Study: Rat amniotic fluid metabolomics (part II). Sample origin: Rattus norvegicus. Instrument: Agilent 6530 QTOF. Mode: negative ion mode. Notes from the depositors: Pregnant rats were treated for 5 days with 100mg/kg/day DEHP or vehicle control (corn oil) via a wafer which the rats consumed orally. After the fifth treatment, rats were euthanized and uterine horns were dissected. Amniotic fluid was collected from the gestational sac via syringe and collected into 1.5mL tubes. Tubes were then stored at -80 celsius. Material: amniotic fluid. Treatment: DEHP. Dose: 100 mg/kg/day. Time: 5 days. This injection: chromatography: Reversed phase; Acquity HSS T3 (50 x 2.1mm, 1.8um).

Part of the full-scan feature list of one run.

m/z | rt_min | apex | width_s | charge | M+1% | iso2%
411.162 | 3.57 | 1.1e4 | 5 | 1 | 24 | 4
299.070 | 3.57 | 6.2e3 | 8 | 1 | 27 | 50
491.123 | 3.57 | 5.7e3 | 6 | 1 | 26 | 65
273.064 | 3.58 | 1.1e4 | 9 | 1 | 17 | -
433.145 | 3.58 | 6.2e3 | 6 | 1 | 27 | -
202.109 | 3.59 | 3.4e4 | 6 | - | - | -
261.041 | 3.59 | 1.6e4 | 8 | - | - | -
238.085 | 3.59 | 8.7e3 | 6 | - | - | -
333.041 | 3.61 | 6.1e3 | 10 | - | - | -
181.050 | 3.81 | 1.5e4 | 5 | 1 | 12 | -
203.002 | 3.82 | 1.0e4 | 4 | 1 | 10 | 8
254.081 | 3.87 | 6.4e4 | 6 | 1 | 14 | 32
218.105 | 3.87 | 5.5e4 | 5 | 1 | 15 | 1
264.110 | 3.87 | 9.8e3 | 5 | 1 | 15 | -
129.056 | 4.30 | 2.0e5 | 7 | 1 | 7 | -
197.043 | 4.30 | 1.8e4 | 8 | - | - | -
281.102 | 4.30 | 1.1e4 | 5 | 1 | 16 | -
187.014 | 4.30 | 8.1e3 | 8 | 1 | 10 | 35
153.019 | 4.40 | 6.4e3 | 7 | 1 | 10 | -
332.059 | 4.47 | 1.3e4 | 5 | 1 | 19 | 40
259.130 | 4.58 | 2.0e4 | 12 | 1 | 14 | -
197.043 | 4.70 | 2.9e4 | 12 | 1 | 9 | 3
187.014 | 4.70 | 1.2e4 | 12 | 1 | 6 | 32
129.056 | 4.71 | 4.5e5 | 7 | 1 | 6 | 1
281.101 | 4.71 | 2.7e4 | 5 | 1 | 14 | 2
259.013 | 4.71 | 8.5e3 | 11 | 1 | 11 | -
178.051 | 4.79 | 6.2e3 | 8 | - | - | -
232.119 | 4.98 | 8.5e3 | 8 | 1 | 12 | -
293.114 | 5.03 | 1.3e4 | 11 | 1 | 19 | -
119.036 | 5.22 | 1.5e4 | 8 | 1 | 9 | -
982.991 | 5.24 | 1.2e4 | 5 | - | - | -
137.037 | 5.29 | 2.4e4 | 7 | 1 | 9 | -
205.025 | 5.29 | 2.2e4 | 8 | 1 | 11 | -
194.996 | 5.29 | 1.0e4 | 10 | 1 | 11 | -
266.995 | 5.29 | 6.0e3 | 8 | 1 | 13 | -
297.064 | 5.30 | 1.7e4 | 8 | 1 | 17 | -
187.007 | 5.38 | 8.3e3 | 5 | 1 | 10 | -
131.071 | 5.48 | 5.7e3 | 7 | - | - | -
212.979 | 5.52 | 1.1e5 | 7 | 1 | 4 | -
168.989 | 5.52 | 7.7e4 | 7 | 1 | 3 | -
966.001 | 5.60 | 2.2e4 | 2 | 1 | 24 | 4
119.036 | 5.61 | 1.3e5 | 2 | 1 | 6 | -
982.992 | 5.61 | 1.8e4 | 2 | 1 | 20 | -
955.972 | 5.61 | 8.5e3 | 3 | 1 | 21 | 38
411.127 | 5.66 | 7.4e3 | 5 | 1 | 21 | -
131.071 | 6.13 | 2.3e4 | 8 | 1 | 7 | -
243.081 | 6.28 | 7.0e3 | 6 | - | - | -
131.071 | 6.36 | 2.0e4 | 9 | 1 | 8 | -
361.129 | 6.37 | 1.2e4 | 7 | 1 | 23 | 6
249.087 | 6.48 | 5.2e3 | 7 | 1 | 17 | -
345.134 | 6.61 | 1.4e4 | 7 | 1 | 26 | -
112.986 | 6.83 | 2.0e4 | 292 | - | - | -
165.055 | 7.03 | 8.4e3 | 8 | 1 | 14 | -
172.098 | 7.15 | 5.5e3 | 7 | 1 | 19 | -
345.135 | 7.42 | 5.7e4 | 5 | 1 | 19 | 4
413.122 | 7.42 | 5.8e3 | 6 | 1 | 26 | 8
165.033 | 7.48 | 5.2e3 | 9 | - | - | -
145.042 | 7.65 | 7.3e3 | 5 | - | - | -
206.082 | 7.70 | 6.3e3 | 6 | - | - | -
242.943 | 7.97 | 5.5e3 | 224 | - | - | -
174.956 | 8.00 | 1.9e4 | 292 | - | - | -
201.023 | 8.16 | 9.2e4 | 21 | 1 | 9 | 5
137.024 | 8.19 | 1.4e4 | 12 | - | - | -
173.081 | 8.27 | 6.2e3 | 6 | 1 | 11 | -
414.125 | 8.49 | 1.2e4 | 9 | - | - | -
345.135 | 8.52 | 1.4e6 | 6 | 1 | 21 | 3
691.278 | 8.52 | 1.3e6 | 5 | 1 | 45 | 11
713.260 | 8.52 | 1.9e5 | 5 | 1 | 40 | 11
381.112 | 8.52 | 1.1e5 | 6 | 1 | 21 | 32
816.142 | 8.52 | 6.1e3 | 4 | 1 | 48 | 69
239.144 | 8.53 | 5.4e3 | 6 | 1 | 22 | -
775.228 | 8.54 | 9.3e3 | 7 | - | - | -
413.122 | 8.56 | 5.4e4 | 9 | - | - | -
475.093 | 8.56 | 1.4e4 | 9 | - | - | -
781.242 | 8.56 | 7.3e3 | 9 | - | - | -
403.093 | 8.57 | 1.3e4 | 10 | 1 | 20 | 34
481.109 | 8.58 | 8.9e3 | 6 | 1 | 25 | 6
236.093 | 8.73 | 6.0e3 | 6 | 1 | 15 | -
405.109 | 8.93 | 6.3e3 | 5 | 1 | 24 | 36
347.151 | 8.94 | 1.7e5 | 5 | 1 | 20 | 3
415.137 | 8.94 | 2.1e4 | 5 | 1 | 21 | 4
383.126 | 8.94 | 1.6e4 | 5 | 1 | 26 | 33
695.308 | 8.94 | 8.2e3 | 4 | 1 | 47 | 14
483.124 | 8.94 | 5.3e3 | 5 | 1 | 27 | -
297.098 | 9.28 | 2.0e4 | 6 | 1 | 20 | -
159.102 | 9.54 | 5.2e3 | 5 | 1 | 9 | -
487.306 | 9.99 | 7.0e3 | 6 | 1 | 36 | 39
187.097 | 10.77 | 2.7e4 | 5 | 1 | 10 | -
359.125 | 11.90 | 1.0e4 | 5 | 1 | 21 | -
982.990 | 12.14 | 5.8e3 | 2 | 1 | 21 | -
228.160 | 14.21 | 7.2e3 | 5 | 1 | 15 | -
379.168 | 14.23 | 6.6e3 | 4 | 1 | 30 | 36
411.158 | 14.53 | 3.2e4 | 5 | 1 | 23 | 33
421.187 | 14.54 | 3.2e4 | 5 | 1 | 27 | 5
293.139 | 14.55 | 1.1e4 | 5 | 1 | 20 | -
253.144 | 14.92 | 1.0e4 | 12 | 1 | 18 | -
221.118 | 15.11 | 6.8e3 | 6 | 1 | 17 | -
193.087 | 15.17 | 6.1e3 | 8 | 1 | 15 | -
277.144 | 15.35 | 6.7e3 | 5 | - | - | -
391.212 | 15.46 | 8.5e3 | 5 | 1 | 25 | -
